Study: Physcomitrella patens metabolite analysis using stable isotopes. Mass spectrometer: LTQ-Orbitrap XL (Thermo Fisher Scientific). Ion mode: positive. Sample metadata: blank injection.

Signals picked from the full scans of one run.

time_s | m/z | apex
1931 | 361.241 | 4.9e3
1934 | 198.370 | 4.5e3
1934 | 610.344 | 3.7e3
1934 | 209.117 | 3.5e3
1937 | 149.023 | 3.8e3
1939 | 167.107 | 3.5e3
1939 | 319.194 | 3.2e3
1942 | 389.236 | 4.5e3
1942 | 535.331 | 4.4e3
1942 | 322.186 | 3.5e3
1942 | 478.337 | 3.5e3
1942 | 359.299 | 3.1e3
1942 | 373.278 | 2.9e3
1944 | 360.311 | 1.1e4
1944 | 394.280 | 7.5e3
1944 | 467.305 | 6.2e3
1944 | 382.280 | 4.6e3
1944 | 143.143 | 4.4e3
1944 | 512.307 | 4.4e3
1944 | 560.307 | 4.3e3
1944 | 620.364 | 3.7e3
1944 | 546.291 | 3.4e3
1944 | 442.265 | 3.4e3
1944 | 144.982 | 3.2e3
1947 | 105.091 | 9.5e3
1947 | 479.305 | 6.3e3
1947 | 437.258 | 4.4e3
1947 | 312.217 | 3.4e3
1947 | 327.217 | 3.3e3
1949 | 521.315 | 3.1e3
1952 | 232.980 | 1.3e4
1952 | 392.301 | 8.1e3
1952 | 198.371 | 5.0e3
1952 | 624.359 | 4.1e3
1952 | 299.149 | 3.4e3
1952 | 502.265 | 3.3e3
1952 | 289.184 | 3.1e3
1952 | 375.293 | 3.1e3
1952 | 493.320 | 2.9e3
1955 | 317.215 | 4.7e3
1955 | 433.263 | 3.9e3
1957 | 407.283 | 5.0e3
1960 | 280.248 | 6.6e3
1960 | 423.278 | 4.9e3
1960 | 342.300 | 4.6e3
1960 | 331.231 | 3.9e3
1960 | 588.338 | 3.6e3
1960 | 598.380 | 3.6e3
1960 | 483.300 | 3.1e3
1960 | 286.165 | 3.0e3
1962 | 292.264 | 8.7e3
1965 | 408.223 | 4.4e3
1965 | 209.117 | 2.9e3
1967 | 301.165 | 1.1e4
1967 | 198.373 | 6.1e3
1967 | 359.206 | 5.6e3
1967 | 495.300 | 4.8e3
1967 | 339.235 | 4.2e3
1967 | 494.332 | 3.7e3
1967 | 188.635 | 3.6e3
1967 | 516.281 | 3.5e3
1970 | 273.170 | 9.8e3
1970 | 289.165 | 6.7e3
1970 | 466.265 | 5.7e3
1970 | 650.411 | 3.4e3
1972 | 618.348 | 2.8e3
1975 | 225.148 | 3.5e3
1975 | 604.333 | 3.4e3
1975 | 345.247 | 3.3e3
1975 | 257.175 | 3.1e3
1975 | 442.293 | 2.8e3
1978 | 510.291 | 5.6e3
1978 | 225.112 | 3.6e3
1978 | 295.191 | 3.2e3
1978 | 546.291 | 3.0e3
1980 | 243.159 | 5.6e3
1980 | 524.307 | 5.5e3
1980 | 296.243 | 4.1e3
1983 | 590.317 | 3.4e3
1983 | 144.982 | 3.3e3
1985 | 230.175 | 4.3e3
1985 | 139.112 | 4.3e3
1988 | 445.317 | 1.2e4
1988 | 167.107 | 3.8e3
1988 | 495.300 | 3.8e3
1988 | 405.231 | 3.4e3
1990 | 213.149 | 1.3e4
1990 | 288.253 | 1.0e4
1990 | 568.333 | 5.0e3
1990 | 245.138 | 4.9e3
1990 | 554.317 | 4.5e3
1990 | 435.297 | 4.0e3
1990 | 342.191 | 3.4e3
1993 | 195.138 | 6.5e3
1993 | 403.252 | 4.9e3
1993 | 538.359 | 4.5e3
1993 | 410.239 | 3.6e3
1993 | 612.359 | 3.4e3
1996 | 326.233 | 5.7e3
1996 | 582.348 | 4.4e3
1996 | 598.379 | 3.3e3
1996 | 584.204 | 3.1e3
1998 | 371.290 | 9.3e3
1998 | 566.354 | 5.0e3
1998 | 622.343 | 3.9e3
1998 | 491.305 | 3.6e3
1998 | 299.149 | 3.2e3
1998 | 673.480 | 2.8e3
2001 | 414.249 | 5.3e3
2001 | 231.159 | 3.6e3
2001 | 322.222 | 3.3e3
2001 | 478.338 | 3.2e3
2001 | 278.196 | 2.9e3
2006 | 396.296 | 1.3e4
2006 | 368.264 | 6.9e3
2006 | 519.336 | 2.9e3
2008 | 280.248 | 9.5e3
2008 | 351.238 | 5.0e3
2008 | 583.206 | 4.3e3
2008 | 235.190 | 4.1e3
2008 | 530.332 | 3.7e3
2011 | 178.036 | 3.6e3
2014 | 650.411 | 3.7e3
2016 | 350.254 | 1.0e4
2016 | 284.961 | 9.6e3
2016 | 241.074 | 4.3e3
2016 | 507.336 | 4.0e3
2016 | 306.227 | 4.0e3
2016 | 537.346 | 3.3e3
2019 | 464.322 | 9.0e3
2019 | 286.958 | 8.5e3
2019 | 287.185 | 4.1e3
2024 | 313.165 | 3.2e3
2024 | 169.977 | 3.0e3
2026 | 373.212 | 1.0e4
2026 | 234.112 | 8.0e3
2026 | 200.074 | 6.0e3
2026 | 317.090 | 4.0e3
2026 | 313.237 | 3.7e3
2026 | 304.248 | 3.4e3
2026 | 371.206 | 2.9e3
2029 | 191.164 | 8.9e3
2029 | 179.070 | 4.1e3
2029 | 280.129 | 3.1e3
2029 | 385.222 | 2.9e3
2032 | 288.290 | 1.1e4
2032 | 328.248 | 3.9e3
2032 | 255.123 | 3.6e3
2032 | 483.300 | 3.4e3
2032 | 417.268 | 3.4e3
2034 | 393.268 | 1.1e4
2034 | 452.249 | 4.7e3
2034 | 535.331 | 4.2e3
2034 | 269.211 | 3.7e3
2034 | 564.302 | 3.7e3
2034 | 636.359 | 3.4e3
2034 | 169.122 | 3.0e3
2037 | 149.023 | 3.3e3
2039 | 498.291 | 6.1e3
2039 | 322.186 | 5.9e3
2042 | 198.370 | 5.0e3
2042 | 209.117 | 3.9e3
2042 | 299.149 | 3.5e3
2042 | 113.060 | 2.8e3
2044 | 229.191 | 8.9e3
2044 | 263.185 | 5.0e3
2044 | 463.273 | 4.7e3
2044 | 328.275 | 3.7e3
2047 | 214.253 | 1.4e4
2047 | 308.243 | 1.2e4
2047 | 361.241 | 4.5e3
2047 | 417.248 | 4.1e3
2047 | 638.411 | 3.9e3
2047 | 167.055 | 3.8e3
2047 | 445.120 | 3.8e3
2047 | 492.390 | 3.7e3
2047 | 584.204 | 2.8e3
2049 | 523.331 | 5.0e3
2049 | 407.247 | 4.8e3
2049 | 590.317 | 4.3e3
2049 | 387.257 | 2.8e3
2052 | 540.338 | 8.5e3
2052 | 314.233 | 7.1e3
2052 | 130.008 | 3.5e3
2052 | 387.238 | 3.3e3
2052 | 318.264 | 2.9e3
2055 | 199.133 | 5.4e3
2055 | 435.278 | 4.7e3
2055 | 556.333 | 4.4e3
2055 | 530.296 | 4.3e3
2057 | 375.293 | 4.8e3
2057 | 296.243 | 3.5e3
2060 | 225.149 | 3.4e3
2060 | 240.181 | 3.1e3
2062 | 328.212 | 1.3e4
2062 | 402.285 | 1.1e4
2062 | 301.201 | 9.8e3
2062 | 463.310 | 6.3e3
2062 | 446.239 | 5.8e3
2062 | 243.195 | 5.8e3
